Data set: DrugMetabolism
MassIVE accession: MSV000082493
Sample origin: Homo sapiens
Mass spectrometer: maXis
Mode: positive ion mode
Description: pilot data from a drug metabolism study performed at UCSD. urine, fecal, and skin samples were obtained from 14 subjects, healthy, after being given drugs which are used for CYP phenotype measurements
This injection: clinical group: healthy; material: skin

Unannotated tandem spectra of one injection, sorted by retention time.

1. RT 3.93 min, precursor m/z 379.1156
379.116: 999 | 377.230: 58 | 260.159: 40 | 354.867: 34 | 377.190: 34 |
323.079: 32 | 377.264: 32 | 211.149: 31 | 229.105: 31 | 209.133: 29 |
319.156: 29 | 170.083: 28 | 192.146: 28 | 267.949: 27 | 164.136: 25 |
343.227: 25 | 133.097: 24 | 201.172: 24 | 321.161: 24 | 359.195: 24 |
199.066: 23 | 204.144: 23 | 299.110: 23 | 353.042: 23 | 261.221: 22 |
285.079: 22 | 336.223: 22 | 361.232: 22 | 377.333: 22 | 89.057: 21 |
305.030: 21 | 303.249: 20 | 121.100: 19 | 123.077: 19 | 153.089: 19 |
273.080: 19

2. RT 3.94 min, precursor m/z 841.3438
841.345: 999 | 781.323: 201 | 782.336: 96 | 783.323: 66 | 721.312: 61 |
722.291: 35 | 523.297: 30 | 601.271: 28 | 279.171: 27 | 422.194: 25 |
589.925: 25 | 661.262: 24 | 239.141: 23 | 727.221: 20 | 576.512: 19 |
782.273: 19 | 166.984: 19 | 693.340: 19 | 153.089: 18 | 319.201: 18 |
625.293: 18 | 838.434: 18 | 184.121: 18 | 206.111: 18 | 287.056: 18 |
336.222: 18 | 839.360: 18 | 457.261: 17 | 595.076: 17 | 232.914: 16 |
247.080: 16 | 364.053: 16 | 538.205: 16 | 622.100: 16 | 500.363: 16 |
527.307: 16

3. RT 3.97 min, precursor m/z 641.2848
641.286: 999 | 453.184: 172 | 227.128: 131 | 639.330: 115 | 454.182: 95 |
471.187: 93 | 472.199: 46 | 263.163: 43 | 624.275: 41 | 227.055: 41 |
99.037: 39 | 435.136: 39 | 451.233: 39 | 322.330: 37 | 625.340: 36 |
415.230: 35 | 638.411: 35 | 483.234: 34 | 416.171: 34 | 409.262: 33 |
213.102: 32 | 624.345: 32 | 495.335: 31 | 321.147: 29 | 351.212: 28 |
595.338: 28 | 165.078: 27 | 311.156: 27 | 407.234: 27 | 411.241: 27 |
467.808: 27 | 237.112: 26 | 245.073: 26 | 547.243: 26 | 184.072: 26 |
217.073: 26

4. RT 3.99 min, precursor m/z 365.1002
365.100: 999 | 180.987: 125 | 363.217: 114 | 297.763: 72 | 265.218: 66 |
235.095: 63 | 243.101: 63 | 329.240: 63 | 236.055: 58 | 266.072: 49 |
291.204: 49 | 363.292: 46 | 177.056: 43 | 267.114: 39 | 179.064: 37 |
247.101: 37 | 149.051: 36 | 166.082: 36 | 265.138: 36 | 320.245: 36 |
105.029: 35 | 198.992: 35 | 339.900: 35 | 211.082: 33 | 237.090: 33 |
346.222: 33 | 85.025: 30 | 320.140: 30 | 363.118: 30 | 331.299: 29 |
206.160: 27 | 237.113: 27 | 265.081: 27 | 363.151: 27 | 221.078: 26 |
241.193: 26

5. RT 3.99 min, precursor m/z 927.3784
927.380: 999 | 867.357: 142 | 868.353: 68 | 838.942: 43 | 365.209: 38 |
627.273: 35 | 807.349: 31 | 687.279: 30 | 579.387: 28 | 507.247: 27 |
316.133: 25 | 808.330: 25 | 923.501: 23 | 862.103: 22 | 585.143: 22 |
751.027: 22 | 793.007: 21 | 925.357: 21 | 419.256: 20 | 437.183: 20 |
824.503: 20 | 169.046: 20 | 520.249: 20 | 645.298: 20 | 123.033: 19 |
163.109: 19 | 594.161: 19 | 918.418: 19 | 147.935: 18 | 199.143: 18 |
299.175: 18 | 737.318: 18 | 870.398: 18 | 908.552: 18 | 146.108: 18 |
219.115: 18

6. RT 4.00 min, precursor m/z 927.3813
927.383: 999 | 867.369: 185 | 868.366: 67 | 807.342: 58 | 365.215: 44 |
437.192: 32 | 565.363: 24 | 748.341: 22 | 925.569: 22 | 808.309: 22 |
808.358: 22 | 924.398: 21 | 869.365: 20 | 509.218: 20 | 437.218: 20 |
443.246: 19 | 747.316: 19 | 171.123: 17 | 627.275: 17 | 924.467: 17 |
614.668: 16 | 510.215: 16 | 869.187: 16 | 699.308: 15 | 157.098: 15 |
265.163: 15 | 382.665: 14 | 412.157: 14 | 438.205: 14 | 545.081: 14 |
552.266: 14 | 349.077: 14 | 392.089: 14 | 625.347: 14 | 654.196: 14 |
866.834: 14

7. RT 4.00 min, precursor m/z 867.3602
867.358: 999 | 808.339: 100 | 807.341: 83 | 865.452: 69 | 167.083: 68 |
864.452: 68 | 508.096: 55 | 667.293: 53 | 863.486: 53 | 519.258: 52 |
559.320: 51 | 343.235: 49 | 405.205: 48 | 534.269: 48 | 656.677: 48 |
366.204: 45 | 195.098: 43 | 395.246: 41 | 279.152: 40 | 425.273: 40 |
559.153: 40 | 285.189: 39 | 367.149: 39 | 490.328: 39 | 497.665: 39 |
337.715: 37 | 449.252: 37 | 533.275: 37 | 606.422: 37 | 685.389: 37 |
307.147: 36 | 351.169: 36 | 368.159: 36 | 400.223: 36 | 457.236: 36 |
485.307: 36

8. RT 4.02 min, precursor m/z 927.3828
927.380: 999 | 867.364: 154 | 868.365: 81 | 807.338: 52 | 247.146: 28 |
924.526: 28 | 869.354: 22 | 808.371: 21 | 437.198: 19 | 596.293: 17 |
724.324: 17 | 627.270: 16 | 771.170: 16 | 478.173: 16 | 346.937: 16 |
505.354: 16 | 330.942: 15 | 583.259: 15 | 591.295: 15 | 438.196: 14 |
143.100: 14 | 567.242: 14 | 640.825: 14 | 181.093: 13 | 358.214: 13 |
731.854: 13 | 800.984: 13 | 572.252: 13 | 682.457: 13 | 148.120: 12 |
485.246: 12 | 567.316: 12 | 712.391: 12 | 241.115: 12 | 407.251: 12 |
472.052: 12

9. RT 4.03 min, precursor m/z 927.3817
927.382: 999 | 867.366: 128 | 807.332: 50 | 868.360: 46 | 808.349: 42 |
747.321: 40 | 687.292: 34 | 425.218: 26 | 305.191: 25 | 503.257: 21 |
869.376: 21 | 686.253: 20 | 337.102: 19 | 401.159: 19 | 808.444: 18 |
924.569: 17 | 574.176: 16 | 925.373: 16 | 401.235: 15 | 436.205: 15 |
485.247: 15 | 809.268: 15 | 429.496: 15 | 614.258: 15 | 184.134: 15 |
839.157: 14 | 563.275: 14 | 572.811: 14 | 586.681: 14 | 596.256: 14 |
669.251: 14 | 215.030: 13 | 353.040: 13 | 549.322: 13 | 552.248: 13 |
723.348: 13

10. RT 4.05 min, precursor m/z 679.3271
679.329: 999 | 365.138: 930 | 366.137: 248 | 337.108: 204 | 677.435: 124 |
677.456: 124 | 367.208: 105 | 677.343: 102 | 365.200: 98 | 677.380: 80 |
337.235: 76 | 369.188: 73 | 335.226: 72 | 336.214: 70 | 677.293: 67 |
364.294: 61 | 437.202: 58 | 123.035: 56 | 593.323: 55 | 393.237: 54 |
367.154: 52 | 659.417: 52 | 221.141: 50 | 637.366: 50 | 623.396: 47 |
366.083: 45 | 665.425: 45 | 256.133: 43 | 209.113: 41 | 423.250: 41 |
253.193: 40 | 660.377: 40 | 351.228: 39 | 358.162: 39 | 369.153: 39 |
423.654: 39

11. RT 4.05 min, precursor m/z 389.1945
389.197: 999 | 387.270: 147 | 247.184: 93 | 343.137: 93 | 289.109: 85 |
241.061: 76 | 303.115: 76 | 369.233: 76 | 83.081: 73 | 242.134: 73 |
259.086: 73 | 307.193: 71 | 135.079: 67 | 347.183: 67 | 343.219: 65 |
234.122: 62 | 259.042: 62 | 346.124: 62 | 371.209: 62 | 179.137: 58 |
243.103: 58 | 243.207: 58 | 378.703: 58 | 387.174: 58 | 119.084: 56 |
198.090: 56 | 199.093: 56 | 205.016: 56 | 267.169: 56 | 292.154: 53 |
313.198: 53 | 176.096: 51 | 233.073: 51 | 352.191: 49 | 370.284: 49 |
387.232: 49

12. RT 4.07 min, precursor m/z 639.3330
639.336: 999 | 637.324: 141 | 337.109: 122 | 636.421: 110 | 371.213: 92 |
451.229: 74 | 635.370: 60 | 637.376: 60 | 335.219: 58 | 437.213: 58 |
209.165: 56 | 619.404: 56 | 393.220: 54 | 421.208: 53 | 636.324: 50 |
167.105: 48 | 381.128: 46 | 153.089: 44 | 222.173: 44 | 365.168: 44 |
229.196: 42 | 459.285: 42 | 578.233: 41 | 165.127: 40 | 326.159: 38 |
353.166: 38 | 516.291: 38 | 143.083: 37 | 226.119: 37 | 636.263: 37 |
332.213: 36 | 333.209: 36 | 369.193: 36 | 185.113: 34 | 275.162: 34 |
278.216: 34

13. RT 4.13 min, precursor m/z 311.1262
311.127: 999 | 249.220: 351 | 142.937: 169 | 141.126: 116 | 295.223: 114 |
277.218: 111 | 160.944: 105 | 309.176: 105 | 123.074: 104 | 97.060: 99 |
151.111: 86 | 193.122: 71 | 173.119: 64 | 135.075: 62 | 265.220: 62 |
149.056: 60 | 309.151: 59 | 95.046: 57 | 123.118: 57 | 193.156: 54 |
291.195: 52 | 142.898: 50 | 155.071: 50 | 175.098: 50 | 209.111: 50 |
281.149: 48 | 302.136: 48 | 137.092: 47 | 139.106: 47 | 197.165: 47 |
309.247: 47 | 161.135: 45 | 237.180: 45 | 263.076: 45 | 113.093: 43 |
250.235: 43

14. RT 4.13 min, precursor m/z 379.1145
379.117: 999 | 173.118: 158 | 359.316: 114 | 377.293: 101 | 361.227: 96 |
142.935: 91 | 377.224: 86 | 308.682: 80 | 332.276: 78 | 99.040: 73 |
143.092: 70 | 280.236: 67 | 331.671: 67 | 283.278: 65 | 301.033: 65 |
303.128: 65 | 355.105: 65 | 237.064: 62 | 349.252: 62 | 257.074: 60 |
369.359: 60 | 203.138: 54 | 227.174: 54 | 327.061: 54 | 377.253: 54 |
118.047: 52 | 350.954: 52 | 151.060: 49 | 289.214: 49 | 111.113: 47 |
182.111: 47 | 197.122: 47 | 281.140: 47 | 363.326: 47 | 376.304: 47 |
305.141: 44

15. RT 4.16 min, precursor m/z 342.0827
283.027: 999 | 149.057: 933 | 105.029: 906 | 238.997: 148 | 265.015: 141 |
342.086: 130 | 284.028: 118 | 281.029: 114 | 106.032: 113 | 150.060: 98 |
163.072: 95 | 285.027: 72 | 267.012: 68 | 200.982: 59 | 340.113: 54 |
212.987: 45 | 220.989: 37 | 257.016: 32 | 195.009: 24 | 214.982: 24 |
240.004: 23

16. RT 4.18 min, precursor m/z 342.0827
105.029: 999 | 149.057: 931 | 283.026: 739 | 239.000: 196 | 265.012: 182 |
285.026: 167 | 281.030: 143 | 163.073: 135 | 340.116: 123 | 284.034: 118 |
150.060: 109 | 342.085: 88 | 106.033: 60 | 200.984: 56 | 266.014: 43 |
240.007: 39 | 220.992: 38 | 287.019: 33 | 267.016: 29 | 339.124: 26 |
209.114: 24 | 221.990: 23 | 269.009: 23 | 230.994: 23 | 182.972: 21

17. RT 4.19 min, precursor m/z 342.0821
105.029: 999 | 283.026: 930 | 149.057: 718 | 163.072: 345 | 340.115: 231 |
284.028: 183 | 342.083: 126 | 238.995: 120 | 150.058: 100 | 267.032: 82 |
265.007: 74 | 327.252: 64 | 266.013: 57 | 238.102: 48 | 307.226: 48 |
227.136: 45 | 187.128: 44 | 123.111: 42 | 196.948: 42 | 197.008: 42 |
340.256: 42 | 127.062: 40 | 165.106: 40 | 212.977: 40 | 141.960: 39 |
277.212: 39 | 285.026: 39 | 289.039: 39 | 127.105: 36 | 259.008: 36 |
177.003: 35 | 211.898: 35 | 242.183: 33 | 241.214: 32 | 289.263: 32 |
126.087: 31

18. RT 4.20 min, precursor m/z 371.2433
371.245: 999 | 127.109: 272 | 149.054: 179 | 189.110: 176 | 143.102: 93 |
227.133: 82 | 369.268: 77 | 125.091: 74 | 128.111: 70 | 168.137: 68 |
217.167: 67 | 341.087: 63 | 294.213: 61 | 76.999: 56 | 267.124: 56 |
268.270: 56 | 97.096: 54 | 348.005: 54 | 354.180: 54 | 368.855: 54 |
295.213: 53 | 319.105: 53 | 81.065: 51 | 110.095: 51 | 282.285: 51 |
369.146: 51 | 369.356: 49 | 107.082: 47 | 276.197: 47 | 358.011: 47 |
199.060: 44 | 362.164: 44 | 90.970: 42 | 105.029: 42 | 160.117: 42 |
321.148: 42

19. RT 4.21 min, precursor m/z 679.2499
365.136: 999 | 337.106: 520 | 366.138: 212 | 338.107: 132 | 677.430: 73 |
365.231: 69 | 367.146: 49 | 363.127: 42 | 677.357: 37 | 245.225: 28 |
151.143: 27 | 411.259: 23 | 367.254: 22 | 406.242: 22 | 337.275: 21 |
209.147: 21 | 363.211: 21 | 366.220: 20

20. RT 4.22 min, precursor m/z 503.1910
149.056: 999 | 193.084: 254 | 337.128: 149 | 150.060: 113 | 105.029: 85 |
501.336: 81 | 293.099: 72 | 501.273: 50 | 338.137: 43 | 151.063: 31 |
194.084: 29 | 291.197: 21 | 89.054: 21 | 163.072: 20

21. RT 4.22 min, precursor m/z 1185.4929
1185.492: 999 | 1125.479: 90 | 1126.464: 55 | 1065.442: 40 | 1005.418: 33 |
818.350: 24 | 1006.441: 23 | 1066.470: 20 | 911.283: 19 | 885.376: 19 |
986.253: 17 | 634.061: 17 | 443.266: 16 | 886.193: 16 | 898.967: 16 |
184.083: 16 | 197.099: 16 | 766.336: 16 | 769.185: 16 | 858.386: 16 |
868.185: 16 | 439.254: 15 | 1006.389: 15 | 1127.471: 15 | 237.151: 15 |
576.801: 15 | 647.188: 15 | 203.098: 14 | 333.191: 14 | 1143.746: 14 |
1181.545: 14 | 1183.490: 14 | 634.850: 14 | 493.046: 13 | 989.610: 13 |
843.330: 12

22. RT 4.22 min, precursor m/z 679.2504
365.136: 999 | 337.106: 631 | 366.143: 232 | 338.105: 144 | 677.439: 78 |
677.328: 67 | 677.403: 58 | 363.117: 53 | 367.206: 45 | 337.233: 44 |
213.116: 42 | 371.215: 41 | 676.414: 40 | 458.127: 38 | 604.336: 38 |
221.140: 32 | 289.103: 32 | 367.283: 32 | 189.110: 30 | 243.097: 30 |
662.510: 30 | 363.214: 29 | 361.244: 29 | 383.197: 29 | 102.062: 28 |
337.174: 28 | 365.224: 27 | 647.317: 27 | 676.908: 27 | 362.236: 26 |
547.278: 26 | 229.100: 25 | 280.169: 25 | 419.237: 25 | 465.339: 25 |
511.184: 25

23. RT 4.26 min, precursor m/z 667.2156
337.104: 999 | 338.109: 220 | 353.099: 120 | 339.251: 65 | 233.078: 40 |
665.347: 29 | 391.239: 22

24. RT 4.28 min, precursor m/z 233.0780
233.078: 999 | 179.979: 82 | 135.112: 63

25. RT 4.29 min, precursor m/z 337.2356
337.234: 999 | 335.218: 103

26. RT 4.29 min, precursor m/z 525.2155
525.209: 999 | 523.292: 110 | 251.124: 56 | 409.123: 53 | 305.107: 47 |
403.178: 47 | 423.234: 42 | 489.365: 40 | 507.222: 40 | 243.148: 39 |
371.203: 39 | 505.316: 39 | 471.340: 37 | 472.220: 37 | 261.108: 34 |
262.108: 33 | 373.131: 33 | 169.122: 32 | 507.325: 32 | 523.172: 32 |
363.223: 31 | 449.203: 31 | 463.279: 31 | 345.201: 30 | 469.309: 30 |
339.239: 29 | 99.071: 28 | 175.145: 28 | 188.099: 28 | 221.115: 28 |
263.199: 28 | 297.141: 28 | 339.081: 28 | 432.311: 28 | 510.309: 28 |
119.083: 27

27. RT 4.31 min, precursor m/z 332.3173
149.056: 999 | 332.312: 859 | 314.307: 252 | 150.063: 238 | 253.044: 165 |
269.756: 150 | 231.182: 145 | 292.183: 145 | 330.334: 145 | 274.220: 136 |
322.118: 136 | 173.081: 131 | 137.098: 126 | 211.137: 121 | 282.084: 121 |
296.290: 121 | 325.178: 121 | 315.318: 116 | 232.092: 112 | 295.027: 112 |
295.223: 112 | 295.158: 107 | 218.957: 102 | 298.299: 102 | 301.095: 97 |
309.188: 97 | 294.217: 92 | 156.095: 87 | 187.106: 87 | 289.169: 87 |
308.907: 87 | 152.091: 82 | 307.902: 82 | 169.086: 78 | 314.278: 78

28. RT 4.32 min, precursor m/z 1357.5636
1357.562: 999 | 1297.541: 61 | 1298.542: 32 | 920.519: 21 | 457.270: 17 |
1177.516: 17 | 375.200: 17 | 1119.458: 17 | 1353.592: 17 | 283.134: 16 |
1134.480: 16 | 609.341: 15 | 777.336: 15 | 917.862: 15 | 1058.243: 15 |
707.425: 15 | 1332.925: 15 | 1018.401: 14 | 1353.774: 14 | 645.297: 14 |
751.385: 14 | 1121.143: 14 | 1299.542: 14 | 193.067: 13 | 743.305: 13 |
1086.389: 13 | 690.280: 13 | 165.067: 12 | 408.280: 12 | 666.314: 12 |
956.953: 12 | 998.265: 12 | 1027.401: 12 | 796.372: 12 | 1295.526: 12 |
1300.557: 12

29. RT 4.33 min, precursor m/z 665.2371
351.120: 999 | 337.103: 579 | 352.126: 184 | 338.108: 90 | 663.404: 65 |
663.443: 46 | 337.236: 41 | 351.212: 38 | 663.298: 22 | 559.770: 21 |
335.241: 20 | 473.221: 20

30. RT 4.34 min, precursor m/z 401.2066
401.205: 999 | 367.001: 337 | 282.293: 124 | 382.325: 124 | 327.035: 108 |
399.217: 102 | 333.062: 96 | 377.428: 96 | 383.282: 96 | 127.107: 93 |
261.123: 90 | 338.210: 90 | 345.147: 90 | 214.996: 87 | 311.197: 87 |
371.107: 87 | 142.988: 84 | 318.978: 84 | 341.269: 84 | 347.231: 84 |
169.119: 77 | 274.978: 77 | 285.977: 77 | 109.096: 74 | 227.138: 74 |
326.889: 74 | 351.137: 74 | 149.050: 71 | 207.062: 71 | 233.064: 71 |
321.222: 71 | 167.089: 68 | 171.099: 65 | 261.038: 65 | 115.956: 62 |
193.110: 62
